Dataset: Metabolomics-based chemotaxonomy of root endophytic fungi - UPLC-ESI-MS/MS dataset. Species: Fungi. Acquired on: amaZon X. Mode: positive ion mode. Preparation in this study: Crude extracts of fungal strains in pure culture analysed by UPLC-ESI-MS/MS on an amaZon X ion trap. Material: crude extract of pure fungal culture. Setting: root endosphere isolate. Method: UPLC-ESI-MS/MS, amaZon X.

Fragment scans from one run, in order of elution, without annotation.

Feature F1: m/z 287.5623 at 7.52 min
   Product m/z        rel_int
      242.9322             58
      243.1915             58
      254.9717            999
      255.9585             88
      270.9651            288

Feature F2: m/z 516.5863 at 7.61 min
   Product m/z        rel_int
      174.1116            225
      175.1220            688
      176.1040            999
      177.0829            179
      448.0930            402
      449.1025            141
      450.1089            264
      499.0471             40

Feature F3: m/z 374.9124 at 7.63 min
   Product m/z        rel_int
      288.9664             63
      343.0669            999
      344.0340            241
      355.0736             54
      357.0072            104

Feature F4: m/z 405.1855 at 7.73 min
   Product m/z        rel_int
      345.0681            134
      354.0240             47
      355.0571            690
      356.0660            140
      373.0188            999
      374.0300            278
      375.0237             50
      387.0650            309
      388.0461             53

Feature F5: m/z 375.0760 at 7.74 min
   Product m/z        rel_int
      288.0142            140
      289.0114            100
      316.9725             48
      327.0767             49
      329.0237             66
      343.0244            345
      355.0477            999
      356.0609            550
      357.0618            193

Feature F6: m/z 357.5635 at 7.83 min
   Product m/z        rel_int
      289.0144            341
      290.0381             64
      329.0693            999
      330.0549            221
      342.0279             83

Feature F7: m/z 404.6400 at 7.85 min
   Product m/z        rel_int
      353.0369            345
      354.0370            109
      357.0497            804
      358.1042            192
      359.0932             88
      371.1098             95
      373.0564            168
      385.0713            224
      387.0477            181
      403.0651            999

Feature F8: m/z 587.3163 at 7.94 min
   Product m/z        rel_int
      503.0570             61
      527.0078            136
      527.9886             51
      529.0306             62
      540.9860             56
      551.0280             83
      557.0881             66
      569.0427            999
      570.0128            304
      571.0138             78

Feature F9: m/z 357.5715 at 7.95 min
   Product m/z        rel_int
      288.0074            130
      288.9962            439
      289.9745             76
      311.0525            150
      312.0305             43
      329.0508            999
      330.0694            198
      331.0732             49
      339.0300            164
      342.0351             54

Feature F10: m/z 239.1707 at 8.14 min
   Product m/z        rel_int
      155.1251            149
      161.0841             66
      162.1467             67
      175.0532             65
      195.1467             40
      201.0921            152
      206.0395            999
      207.0123            382
      211.0221            258
      219.1204            389

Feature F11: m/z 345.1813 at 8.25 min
   Product m/z        rel_int
      288.9609            999
      290.0186            128
      303.0106            218
      303.9729             60

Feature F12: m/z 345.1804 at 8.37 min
   Product m/z        rel_int
      260.9865            255
      261.9502             76
      275.0247             86
      276.0799             45
      288.9734            999
      289.9919            102
      302.9943            304
      303.9936             44
      317.0851            101
      327.1268             99

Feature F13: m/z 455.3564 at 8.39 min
   Product m/z        rel_int
      343.0649            250
      389.0690            109
      408.2584             87
      409.2890             88
      419.2304            368
      420.2040            105
      425.0450             90
      436.1778            193
      437.1898            999
      438.2210            227

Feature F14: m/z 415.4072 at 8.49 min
   Product m/z        rel_int
      119.1213            999
      120.1254            153
      127.1102             78
      133.0865            139
      151.0601             52
      247.0136             86
      277.0442            127
      295.0529            347
      296.1130             41
      397.1654            222

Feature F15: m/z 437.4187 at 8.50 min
   Product m/z        rel_int
      225.1006            168
      267.1514            216
      283.1183            191
      284.1348            414
      303.0762            999
      393.1986            175
      403.3238            129
      407.1993            131
      418.2002            159
      421.2554            615

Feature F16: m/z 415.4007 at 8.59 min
   Product m/z        rel_int
      119.1069            999
      127.0690             67
      133.1508            118
      151.0652             64
      247.0851             51
      277.1013             90
      295.0668            404
      397.1420            178
      398.1412             50

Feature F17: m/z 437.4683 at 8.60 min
   Product m/z        rel_int
      265.1411            220
      267.1402            274
      268.1021            230
      283.1059            381
      284.1627            462
      303.0614            999
      391.1700            226
      403.1490            214
      419.2041            336
      421.2006            715

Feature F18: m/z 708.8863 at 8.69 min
   Product m/z        rel_int
      282.9855            413
      283.9624             60
      351.0261            999
      352.0168            107
      381.0818             67

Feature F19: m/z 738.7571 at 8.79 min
   Product m/z        rel_int
      294.9905             85
      312.9985            146
      381.0637            999
      546.0862             43
      667.9395             49
      668.9708            142
      669.9852            140
      671.0074            137
      671.9404             53

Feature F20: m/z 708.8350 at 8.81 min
   Product m/z        rel_int
      282.9874            285
      351.0613            999
      352.0365             59
      638.9776            161
      639.9790             98
      640.9396            442
      641.9544            126
      689.0309             45
      691.0235             41

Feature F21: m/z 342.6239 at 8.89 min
   Product m/z        rel_int
      273.0067            155
      274.0455            736
      275.0309            999
      276.0481             46
      286.0174            126
      287.0286            146
      313.0552            142
      326.0773             92

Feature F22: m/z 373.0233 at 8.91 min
   Product m/z        rel_int
      303.0262            999
      304.0121            166
      311.0576             72
      317.0275            115
      329.0216             69
      339.0353            303
      343.0513            139
      355.0522             48
      358.0662            212

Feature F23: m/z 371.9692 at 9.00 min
   Product m/z        rel_int
      303.0132            403
      303.9966             49
      339.0583            386
      340.0576             92
      343.0747            999
      344.0738            216

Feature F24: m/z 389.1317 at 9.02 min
   Product m/z        rel_int
      303.0349            149
      320.9880            122
      329.0706             66
      357.0425            289
      358.0826             49
      371.0753            999
      372.0601            237

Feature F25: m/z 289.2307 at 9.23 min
   Product m/z        rel_int
      242.9869            106
      271.0316            227
      272.0057             48
      274.0253            999
      274.9735            140

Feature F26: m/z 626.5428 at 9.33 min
   Product m/z        rel_int
      449.1082            458
      450.1288             91
      542.0969            193
      543.1288             50
      560.0956            237
      595.0225             45
      607.1262             55
      608.1216            999
      609.0681            530
      610.0859            153

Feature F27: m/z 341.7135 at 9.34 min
   Product m/z        rel_int
      155.1182             57
      186.2123             51
      273.0067             53
      274.0355            999
      275.0590            132
      286.0041            237
      287.0345             58
      300.0472             57
      313.0641            212
      326.0700            141

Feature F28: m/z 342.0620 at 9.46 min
   Product m/z        rel_int
      186.2383             80
      273.0557             67
      274.0342            999
      275.0285            177
      286.0073            195
      287.0661             80
      310.1048             82
      313.0663            242
      326.0586            195
      327.0498            384

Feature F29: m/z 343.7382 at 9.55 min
   Product m/z        rel_int
      186.2208             76
      274.0372            999
      275.0169            490
      276.0332             82
      282.2523            303
      286.0060             81
      300.2806            558
      301.2380             98
      326.2817            303
      327.1541             86

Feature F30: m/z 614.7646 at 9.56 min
   Product m/z        rel_int
      275.1019            133
      364.0508            637
      365.0281            133
      380.0326            532
      381.0239            173
      547.1073            999
      548.0850            372
      595.0892            224
      596.0386            149
      597.0269            163

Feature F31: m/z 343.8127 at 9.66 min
   Product m/z        rel_int
      274.0089            999
      275.0345            403
      286.0370            127
      287.0494             86
      300.2898             74

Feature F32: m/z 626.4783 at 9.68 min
   Product m/z        rel_int
      349.1360            128
      469.1365            123
      526.1166            287
      542.0731            999
      543.0646            362
      568.0767            100
      596.1244            277
      608.0987            358
      609.0890            188
      610.1108            191

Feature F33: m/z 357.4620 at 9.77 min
   Product m/z        rel_int
      289.0163            999
      290.0103            161
      301.0139            298
      302.0002            111
      327.0457            226
      329.1052            241
      339.0399            447
      340.0384            135
      342.0765            336
      343.0709            134

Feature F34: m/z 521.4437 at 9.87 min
   Product m/z        rel_int
      165.0472             73
      201.1250             78
      245.1093             87
      337.1620            167
      367.2010            999
      368.1914            252
      385.1822            281
      386.2012             87
      503.2184            511
      504.2153            136

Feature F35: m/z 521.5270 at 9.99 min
   Product m/z        rel_int
      165.0535             88
      201.1790            125
      337.2508            136
      367.1973            999
      368.2314            244
      385.2168            241
      490.2371            273
      491.2148             75
      503.2053            400
      504.2098            123

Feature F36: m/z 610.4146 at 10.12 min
   Product m/z        rel_int
      543.0756            124
      554.0541            437
      555.0424            121
      574.0510            223
      575.0518            144
      582.1617            148
      592.0985            999
      593.0756            451
      595.0542            596
      596.0731            219

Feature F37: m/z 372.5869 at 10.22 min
   Product m/z        rel_int
      117.1405             80
      282.2564            320
      283.3006            107
      300.2736            999
      301.3137            184
      336.3047             62
      354.3021            291
      355.0545             51
      355.3230             54

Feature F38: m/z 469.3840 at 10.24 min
   Product m/z        rel_int
      355.1171            489
      356.0828            107
      357.1046            343
      358.1056             67
      359.0959            999
      360.0651            172
      433.1318            706
      434.1445            219
      451.1422            846
      452.1423            231

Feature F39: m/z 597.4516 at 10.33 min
   Product m/z        rel_int
      364.0540            580
      365.0830            120
      529.1139            999
      530.1102            339
      531.1144             77
      579.1092             62

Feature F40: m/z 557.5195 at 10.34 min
   Product m/z        rel_int
      343.0780             75
      355.0874            209
      489.1237            243
      490.1654             68
      497.0837            305
      498.0797             74
      507.0092            144
      539.0522            999
      540.0261            338
      541.0161             64

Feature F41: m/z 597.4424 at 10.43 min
   Product m/z        rel_int
      364.0514            486
      365.0862            114
      529.1049            999
      530.1088            352
      531.1053            117
      579.1650            156
      580.1423             54

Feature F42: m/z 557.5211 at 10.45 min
   Product m/z        rel_int
      215.1367             49
      489.1274            168
      490.1289             54
      497.0791            256
      498.0732             95
      507.0606            218
      508.0670             77
      539.0508            999
      540.0323            367
      541.1398            119

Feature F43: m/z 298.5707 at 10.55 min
   Product m/z        rel_int
      167.9282            261
      185.0027            210
      199.9541            566
      258.0217            239
      269.3351            246
      273.8655            347
      279.1945            999
      280.9913            295
      284.1061            943
      294.3038            595

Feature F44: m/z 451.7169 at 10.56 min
   Product m/z        rel_int
      205.1336            253
      215.2161            193
      233.1239            953
      234.1118            179
      251.1125            854
      343.0731            440
      367.0168            139
      383.0804            259
      385.0421            999
      433.0851            267

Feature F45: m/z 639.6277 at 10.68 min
   Product m/z        rel_int
      243.0941            192
      271.1221            253
      287.1084            197
      375.1825            556
      419.1792            203
      513.2169            730
      514.2345            265
      553.2466            999
      554.2061            479
      573.0521            358

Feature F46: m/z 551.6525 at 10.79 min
   Product m/z        rel_int
      273.0222            224
      287.0420            269
      303.1233            144
      425.1627            466
      465.2285            442
      466.1741            143
      485.1431            707
      533.1616            999
      534.2196            508
      535.2102            311

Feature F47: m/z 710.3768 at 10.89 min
   Product m/z        rel_int
      641.9800            353
      642.9700            213
      643.9916             58
      650.9926             85
      651.9600             67
      667.0947            227
      668.0841            132
      695.0182            999
      695.9781            442
      696.9901            114

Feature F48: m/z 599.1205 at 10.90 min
   Product m/z        rel_int
      363.0462            783
      364.0524            250
      365.0554            408
      529.0936            313
      530.0753            655
      531.0627            999
      532.0441            263
      566.9875            244
      581.1229            351
      582.1218            185

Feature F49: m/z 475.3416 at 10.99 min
   Product m/z        rel_int
      294.9924            398
      296.0080             78
      363.0447            999
      364.0221            214
      407.0574            117

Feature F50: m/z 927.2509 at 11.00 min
   Product m/z        rel_int
      294.9873            107
      363.0422            151
      475.1153            999
      476.0935            126

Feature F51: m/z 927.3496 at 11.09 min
   Product m/z        rel_int
      294.9734            121
      363.0369            133
      475.1227            999
      476.1055             92

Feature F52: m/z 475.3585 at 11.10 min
   Product m/z        rel_int
      275.0238             56
      295.0016            498
      295.9755             71
      363.0222            999
      364.0258            213
      407.0820            198
      473.3012             67

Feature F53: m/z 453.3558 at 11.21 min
   Product m/z        rel_int
      339.1143            574
      340.1236            122
      341.0918            207
      343.0753            922
      344.1042            195
      385.1074             48
      417.1400            735
      418.1736            190
      435.1400            999
      436.1565            231

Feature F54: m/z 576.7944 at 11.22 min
   Product m/z        rel_int
      275.0223            293
      341.0967            290
      343.0893            999
      344.1255            196
      405.1674             89
      509.1677            169
      541.1392             85
      557.1647            152
      559.1812            423
      560.1638            103

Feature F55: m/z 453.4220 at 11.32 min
   Product m/z        rel_int
      339.1126            538
      340.1176             99
      341.0698            284
      343.0759            999
      344.1161            216
      385.0944            255
      417.1436            657
      418.1488            205
      435.1268            832
      436.1471            234

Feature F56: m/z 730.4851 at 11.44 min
   Product m/z        rel_int
      587.2051            102
      588.2026             69
      662.2817            191
      663.2626             99
      710.4489             63
      711.4572             86
      712.3639            999
      713.3018            584
      714.3186            132
      728.2755             49

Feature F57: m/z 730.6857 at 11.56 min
   Product m/z        rel_int
      579.2026             42
      587.2205            122
      588.2128             81
      589.1978             62
      590.1587             40
      662.2676             82
      664.3195             78
      712.3722            999
      713.3146            500
      714.3351            220

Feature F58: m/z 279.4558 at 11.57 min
   Product m/z        rel_int
      123.1182            359
      137.1559            405
      151.1165            284
      173.1584            430
      177.1686            399
      187.1217            299
      195.1515            290
      223.0609            347
      243.2505            999
      261.1972            644

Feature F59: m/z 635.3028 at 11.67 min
   Product m/z        rel_int
      245.0381            157
      273.0179            510
      357.0547            200
      551.2213            999
      552.2213            312
      568.9547            143
      575.0229            142
      615.2215            159
      617.2117            458
      618.2255            183

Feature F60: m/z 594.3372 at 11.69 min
   Product m/z        rel_int
      343.0717            212
      526.0792            999
      527.0686            363
      528.0912             69
      538.0240             56
      576.0824             77
      577.1179             53
      579.0780             44

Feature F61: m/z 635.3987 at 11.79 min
   Product m/z        rel_int
      245.0565            194
      273.0228            531
      357.0766            999
      358.0649            240
      551.2094            515
      552.1821            194
      567.1472            134
      615.2267            144
      617.2473            579
      618.2341            288

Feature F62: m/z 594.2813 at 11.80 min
   Product m/z        rel_int
      343.0827            121
      359.0772            263
      360.1079             56
      445.1208            150
      525.1382            104
      526.0822            999
      527.0836            420
      528.0551             90
      575.1201            112
      577.1541             83

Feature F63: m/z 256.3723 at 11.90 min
   Product m/z        rel_int
      100.1335            186
      107.1064            443
      116.1391            999
      143.9572            172
      144.1844            339
      158.1040            327
      172.0576            300
      186.1234            704
      200.1395            236
      219.2177            281

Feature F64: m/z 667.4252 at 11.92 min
   Product m/z        rel_int
      245.0192            518
      273.0170            898
      357.0952            413
      359.0772            539
      389.0818            999
      535.1956            309
      551.1781            385
      599.1130            477
      633.2353            350
      649.1623            458

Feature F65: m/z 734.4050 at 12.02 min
   Product m/z        rel_int
      243.9939            236
      272.0181            740
      340.0547            999
      375.3032            990
      376.2909            263
      666.3012            531
      667.3049            312
      714.3323            627
      716.3389            226
      732.3374            572

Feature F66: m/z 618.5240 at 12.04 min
   Product m/z        rel_int
      448.1981             56
      549.2396             94
      550.2370            999
      551.2325            376
      552.1989            101
      562.1862             97
      599.2119             55
      600.2713             73
      601.2111            998
      602.2017            377

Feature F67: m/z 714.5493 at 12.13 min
   Product m/z        rel_int
      646.3341            999
      647.2304            482
      648.2690            124

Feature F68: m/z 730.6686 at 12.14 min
   Product m/z        rel_int
      579.1498             70
      587.1675            195
      588.1573            110
      590.2293             51
      662.2358             70
      664.3005             48
      712.3605            999
      713.3231            596
      714.3113            162

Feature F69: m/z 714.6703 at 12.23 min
   Product m/z        rel_int
      646.2999            999
      647.2635            485
      648.2426            119
      696.3349            214
      697.3299            131

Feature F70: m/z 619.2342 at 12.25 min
   Product m/z        rel_int
      485.1938            107
      549.2213             48
      551.1809             45
      601.2181            999
      602.1947            402
      603.1851             99

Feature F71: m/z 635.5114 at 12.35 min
   Product m/z        rel_int
      273.0090             57
      329.0823             79
      357.0509            999
      358.0206            169
      359.0737            153
      551.2454             55
      567.1758            105
      569.1790             96
      617.2232            340
      618.2483            147

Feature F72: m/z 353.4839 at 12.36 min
   Product m/z        rel_int
      105.1158            441
      221.1157            210
      226.1472            213
      257.1779            258
      299.3000             42
      334.1469            999

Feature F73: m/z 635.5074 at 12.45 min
   Product m/z        rel_int
      326.0771             41
      329.1039             97
      343.1021             54
      357.0528            999
      358.0635            207
      359.0939             60
      369.1010             58
      617.2193            201
      618.2205             96

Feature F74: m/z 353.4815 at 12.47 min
   Product m/z        rel_int
      198.9597            538
      223.1780            570
      223.9005            512
      226.1631            867
      268.2094            370
      286.0065            646
      306.9736            383
      326.8656            999
      334.1233            595
      335.0780            680

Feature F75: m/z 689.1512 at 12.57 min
   Product m/z        rel_int
      301.2103            185
      333.2478            999
      334.2317            176
      349.2473            319
      379.0283            795
      380.1053            141
      657.2303            218
      669.2034            151
      671.2422            329
      672.2690            166

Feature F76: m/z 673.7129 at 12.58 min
   Product m/z        rel_int
      317.2168            989
      318.2101            218
      319.1789            561
      331.2284            223
      365.0433            999
      379.0124            390
      605.2030            211
      654.2704            269
      655.2551            268
      657.2626            186

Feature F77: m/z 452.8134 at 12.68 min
   Product m/z        rel_int
      172.1991             74
      184.1706             49
      310.3808            114
      312.3419            999

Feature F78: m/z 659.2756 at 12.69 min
   Product m/z        rel_int
      294.9640             79
      301.2083            187
      319.2251            999
      320.2321            177
      363.0134            149
      379.0039            227
      380.0453             72
      381.0396            574
      382.0534            132
      591.1576            103

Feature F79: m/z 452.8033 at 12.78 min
   Product m/z        rel_int
      172.2058             57
      184.1996             49
      312.3666            999
      313.3347            204
      343.0517             58
      385.0937             85
      435.1508             67

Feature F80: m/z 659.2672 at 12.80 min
   Product m/z        rel_int
      319.2305             98
      379.0578            999
      380.0603            220
      381.0379            905
      382.0323            188

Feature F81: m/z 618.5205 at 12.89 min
   Product m/z        rel_int
      339.0311            220
      340.0944            184
      341.0688            298
      549.1780            711
      550.2218            380
      551.2263            999
      552.2838            259
      599.2093            311
      600.1948            335
      601.2159            300

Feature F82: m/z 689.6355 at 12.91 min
   Product m/z        rel_int
      301.2057            219
      333.2242            999
      334.2327            190
      378.9901            480
      380.0219             96

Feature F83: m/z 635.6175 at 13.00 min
   Product m/z        rel_int
      329.0468            179
      357.0306            999
      358.0520            206
      359.0425             56
      569.2153             67
      617.2027             94

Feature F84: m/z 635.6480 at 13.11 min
   Product m/z        rel_int
      329.0714            159
      340.0530             49
      357.0536            999
      358.0203            236
      359.0548             47
      569.2268             52
      617.2383             92
      618.2158             50

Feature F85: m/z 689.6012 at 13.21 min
   Product m/z        rel_int
      301.1633            124
      302.2269             43
      333.2404            605
      334.1823             96
      379.0602            999
      380.0672            163
      623.0908            141
      670.3237             42

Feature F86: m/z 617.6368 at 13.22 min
   Product m/z        rel_int
      245.0200             93
      273.0029            498
      341.0731            110
      365.0600            102
      531.1713             72
      549.1908            999
      550.1786            338
      551.1830            328
      599.2358             94
      601.1891             69

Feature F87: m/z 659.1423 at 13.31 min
   Product m/z        rel_int
      319.2040            543
      320.2341            101
      363.0537            686
      364.0519            172
      573.1781            886
      574.1998            409
      591.1904            677
      592.1726            183
      641.2244            999
      642.2261            356

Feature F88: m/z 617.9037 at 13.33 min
   Product m/z        rel_int
      245.0598             58
      273.0286            188
      341.0992             76
      441.1105             60
      533.2333             45
      545.1923             79
      549.2465            250
      550.2488            116
      551.1991            999
      601.2306             64

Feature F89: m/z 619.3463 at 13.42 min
   Product m/z        rel_int
      245.0588             55
      273.0171            232
      274.0139             41
      341.0807             67
      533.2179             63
      551.2266            999
      552.1885            380
      553.1989             67

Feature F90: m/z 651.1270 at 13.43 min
   Product m/z        rel_int
      341.0521            250
      343.1194            106
      447.2147            999
      448.2253            254
      549.1918             98
      583.2346            434
      584.2011            151
      601.2790             91
      617.2537            112
      619.2516            211

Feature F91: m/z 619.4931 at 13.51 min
   Product m/z        rel_int
      244.9969             93
      272.9917            324
      273.9833             48
      341.0972             75
      551.2166            999
      552.1902            325
      553.2484             60

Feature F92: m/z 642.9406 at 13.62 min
   Product m/z        rel_int
      294.9882             54
      363.0769            136
      365.0476            999
      366.0306            151

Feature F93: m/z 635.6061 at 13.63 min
   Product m/z        rel_int
      272.0428             94
      329.0870            329
      340.0820            198
      356.0763            312
      357.0599            999
      358.0522            248
      359.0744            103
      568.2499            110
      617.2419            528
      618.2672            212

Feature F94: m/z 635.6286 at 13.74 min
   Product m/z        rel_int
      329.0585            250
      340.0791            536
      341.0666            447
      343.0590            420
      357.0762            892
      358.0934            301
      447.1835            328
      617.2396            999
      618.2955            416
      619.1696            184

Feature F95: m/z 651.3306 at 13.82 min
   Product m/z        rel_int
      279.2204            116
      341.0724            352
      343.0559            302
      519.2336            544
      520.1882            162
      583.2327            999
      584.2335            372
      601.2422            142
      617.1870             95
      619.2954            318

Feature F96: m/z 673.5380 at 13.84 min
   Product m/z        rel_int
      294.9965            222
      301.1866            185
      302.1766             44
      333.1919            999
      334.2092            144
      335.1190             53
      363.0310            422
      364.0262             83
      365.0955             58
      605.2363            103

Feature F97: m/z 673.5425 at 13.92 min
   Product m/z        rel_int
      294.9844            281
      301.2100            183
      333.2345            999
      334.2405            180
      363.0224            493
      364.0041             90
      606.1812             46

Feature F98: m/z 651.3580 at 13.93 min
   Product m/z        rel_int
      309.1856            105
      341.0638            361
      343.0975            153
      519.2002            815
      520.2247            330
      551.2214             96
      583.2208            999
      584.2234            293
      601.2203            168
      619.2358            244

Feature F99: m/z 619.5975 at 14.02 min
   Product m/z        rel_int
      273.0430            140
      313.1111             99
      341.0640            999
      342.0679            240
      343.0693             66
      550.2083            100
      551.1873            229
      552.1894             84
      601.2422            150

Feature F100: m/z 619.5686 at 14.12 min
   Product m/z        rel_int
      272.9984            101
      313.1078             76
      326.0340             85
      327.1130             50
      341.0728            999
      342.0833            252
      343.1024            108
      353.1075             73
      551.2103            186
      601.2086            170
